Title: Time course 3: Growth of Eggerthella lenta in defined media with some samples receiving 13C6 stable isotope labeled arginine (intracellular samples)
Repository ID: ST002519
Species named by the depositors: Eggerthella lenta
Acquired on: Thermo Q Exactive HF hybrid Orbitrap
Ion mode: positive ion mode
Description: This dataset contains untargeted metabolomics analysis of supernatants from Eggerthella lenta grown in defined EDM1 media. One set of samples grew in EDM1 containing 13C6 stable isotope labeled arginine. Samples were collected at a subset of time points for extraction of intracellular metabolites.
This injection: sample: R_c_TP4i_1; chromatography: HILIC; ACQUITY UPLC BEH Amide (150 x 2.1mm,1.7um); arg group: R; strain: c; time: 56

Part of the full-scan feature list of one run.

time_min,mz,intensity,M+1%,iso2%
4.72,60.0576,7.7e4,-,-
4.72,178.0354,5.1e4,-,-
4.72,140.1266,4.5e4,-,-
4.72,176.1438,4.0e4,-,-
4.72,248.8627,3.4e4,-,-
4.73,164.0918,3.5e4,-,-
4.73,112.0181,3.4e4,-,-
4.73,182.1539,3.1e4,-,-
4.74,364.7978,1.3e5,-,-
4.74,196.1533,8.9e4,-,-
4.74,244.8670,7.4e4,-,-
4.74,197.1688,7.0e4,-,-
4.74,217.0981,6.9e4,-,-
4.74,233.1219,6.5e4,-,-
4.74,213.9735,4.7e4,-,-
4.74,241.2282,4.3e4,-,-
4.75,214.0326,3.3e5,-,-
4.75,359.8189,2.7e5,-,-
4.75,286.8920,2.7e5,-,-
4.75,182.9950,2.2e5,-,-
4.75,318.7925,1.8e5,-,-
4.75,246.2428,9.5e4,-,-
4.75,182.9397,8.3e4,-,-
4.75,158.1654,7.7e4,-,-
4.75,139.9958,7.2e4,-,-
4.75,115.9795,7.0e4,-,-
4.75,99.0138,6.5e4,-,-
4.75,275.2777,5.5e4,-,-
4.75,208.1699,4.8e4,-,-
4.75,358.2589,3.8e4,-,-
4.75,462.1470,3.4e4,-,-
4.75,356.0446,3.3e4,-,-
4.76,73.0761,3.6e5,-,-
4.76,100.9321,3.1e5,-,-
4.76,198.1769,2.6e5,-,-
4.76,195.1234,1.1e5,-,-
4.76,137.9877,1.1e5,-,-
4.76,184.9895,9.5e4,-,-
4.76,182.9977,9.4e4,-,-
4.76,183.0324,6.3e4,-,-
4.76,322.2856,5.1e4,-,-
4.76,169.1702,3.9e4,-,-
4.77,214.0670,7.0e4,-,-
4.77,64.0160,3.6e4,-,-
4.77,153.1389,3.3e4,-,-
4.77,119.0816,3.2e4,-,-
4.78,214.1489,3.5e5,-,-
4.78,214.0623,1.1e5,-,-
4.78,214.0567,8.1e4,-,-
4.78,214.1246,8.1e4,-,-
4.78,214.9772,7.5e4,-,-
4.78,78.0422,6.1e4,-,-
4.78,214.2044,6.1e4,-,-
4.78,214.0467,5.8e4,-,-
4.78,200.0745,5.6e4,-,-
4.78,218.0912,5.1e4,-,-
4.78,142.0001,4.7e4,-,-
4.78,214.2108,4.5e4,-,-
4.78,115.0948,3.6e4,-,-
4.78,141.9758,3.2e4,-,-
4.79,74.0945,1.4e5,-,-
4.79,306.9019,8.2e4,-,-
4.79,168.9198,5.0e4,-,-
4.79,198.2363,3.7e4,-,-
4.80,171.1129,3.2e4,-,-
4.81,141.9522,2.6e5,-,-
4.81,182.9755,2.1e5,-,-
4.81,96.9610,1.6e5,-,-
4.81,169.9773,8.2e4,-,-
4.81,134.0813,7.9e4,-,-
4.81,431.8240,7.3e4,-,-
4.81,111.9845,6.6e4,-,-
4.81,74.1005,6.3e4,-,-
4.81,143.1543,5.5e4,-,-
4.81,97.9651,5.4e4,-,-
4.81,277.8603,5.1e4,-,-
4.81,313.9289,5.1e4,-,-
4.81,194.1181,5.0e4,-,-
4.81,165.1138,5.0e4,-,-
4.81,190.9789,4.3e4,-,-
4.82,538.7232,1.5e5,-,-
4.82,258.8860,5.8e4,-,-
4.82,141.1024,5.1e4,-,-
4.82,258.2429,4.5e4,-,-
4.82,336.8030,4.4e4,-,-
4.82,180.0225,3.6e4,-,-
4.82,542.7007,3.4e4,-,-
4.82,132.0657,3.3e4,-,-
4.85,97.9725,4.7e4,-,-
4.85,101.0711,4.7e4,-,-
4.85,140.1265,3.6e4,-,-
4.86,198.1768,2.8e5,-,-
4.86,183.9849,1.7e5,-,-
4.86,116.1435,1.3e5,-,-
4.86,60.0576,8.3e4,-,-
4.86,218.1537,8.0e4,-,-
4.86,135.1018,4.4e4,-,-
4.86,88.0216,3.1e4,-,-
4.87,196.1615,2.4e5,-,-
4.87,218.2119,2.0e5,-,-
4.87,99.0137,1.3e5,-,-
4.87,197.1676,9.8e4,-,-
4.87,405.8244,8.8e4,-,-
4.87,127.0868,8.3e4,-,-
4.87,434.8216,5.6e4,-,-
4.87,156.1384,5.2e4,-,-
4.87,200.0740,5.0e4,-,-
4.87,184.1813,4.3e4,-,-
4.87,286.2014,4.0e4,-,-
4.87,71.9722,3.9e4,-,-
4.88,217.0980,6.3e4,-,-
4.88,162.1126,5.8e4,-,-
4.88,145.1053,4.8e4,-,-
4.88,112.0758,4.6e4,-,-
4.88,126.9555,3.5e4,-,-
4.88,167.0895,3.5e4,-,-
4.89,74.1000,9.3e4,-,-
4.89,337.1211,4.1e4,-,-
4.89,109.0762,3.2e4,-,-
4.90,214.1473,3.2e5,10,-
4.90,158.9725,1.6e5,-,-
4.90,214.9720,1.6e5,-,-
4.90,213.2126,1.5e5,-,-
4.90,196.2195,7.3e4,-,-
4.90,213.9736,4.7e4,-,-
4.90,132.0990,4.3e4,-,-
4.90,143.1543,4.0e4,-,-
4.90,142.4353,3.9e4,-,-
4.90,300.2017,3.4e4,-,-
4.90,410.8030,3.1e4,-,-
4.90,327.9186,1.3e5,-,-
4.90,307.9001,1.1e5,-,-
4.90,314.8500,1.0e5,-,-
4.90,157.1701,1.0e5,-,-
4.90,196.1557,1.0e5,-,-
4.90,183.0304,7.6e4,-,-
4.90,304.9022,5.8e4,-,-
4.90,140.1072,5.6e4,-,-
4.90,196.1453,5.0e4,-,-
4.90,144.1133,4.8e4,-,-
4.90,195.9936,4.8e4,-,-
4.90,536.7276,4.7e4,-,-
4.90,182.1538,4.7e4,-,-
4.90,112.9669,4.6e4,-,-
4.90,348.2381,4.2e4,-,-
4.90,198.1236,4.0e4,-,-
4.90,80.0496,3.8e4,-,-
4.90,460.7802,3.2e4,-,-
4.90,221.9936,3.1e4,-,-
4.91,214.1155,1.3e5,-,-
4.91,215.1044,1.1e5,-,-
4.91,103.1311,5.8e4,-,-
4.91,631.9918,5.5e4,-,-
4.91,151.0966,5.4e4,-,-
4.91,623.1872,3.8e4,-,-
4.91,131.1627,3.3e4,-,-
4.91,88.9684,3.1e4,-,-
4.92,214.0672,2.2e5,-,-
4.93,233.1217,5.8e4,-,-
4.93,651.6798,5.1e4,-,-
4.93,169.1701,4.6e4,-,-
4.93,540.7241,3.2e4,-,-
4.94,196.1804,2.3e5,-,-
4.94,96.9720,2.2e5,-,-
4.94,154.9904,2.1e5,-,-
4.94,464.7230,1.2e5,-,-
4.94,215.1051,1.2e5,-,-
4.94,214.1192,1.0e5,-,-
4.94,114.9671,9.2e4,-,-
4.94,366.7982,7.0e4,-,-
4.94,209.9459,6.0e4,-,-
4.94,71.9711,4.7e4,-,-
4.94,100.5101,4.1e4,-,-
4.95,180.1499,5.0e4,-,-
4.95,193.1697,4.3e4,-,-
4.95,371.3156,3.8e4,-,-
4.95,89.1074,3.8e4,-,-
4.95,314.0144,3.5e4,-,-
4.96,649.4025,6.3e4,-,-
4.96,128.0821,4.0e4,-,-
4.96,187.9849,3.9e4,-,-
4.97,100.1122,3.6e5,10,-
4.97,142.0040,1.8e5,-,-
4.97,60.0576,1.1e5,-,-
4.97,196.1549,8.8e4,-,-
4.97,90.0914,8.5e4,-,-
4.97,77.9989,7.8e4,-,-
4.97,140.9668,7.2e4,-,-
4.97,505.7497,6.2e4,-,-
4.97,182.1177,5.8e4,-,-
4.97,432.8226,5.7e4,-,-
4.97,194.1180,5.5e4,-,-
4.97,96.0809,5.2e4,-,-
4.97,300.2020,4.9e4,-,-
4.97,138.9922,4.6e4,-,-
4.97,140.1265,4.3e4,-,-
4.97,197.9799,4.2e4,-,-
4.97,184.1445,3.4e4,-,-
4.97,157.0974,3.3e4,-,-
4.98,198.1769,2.6e5,-,-
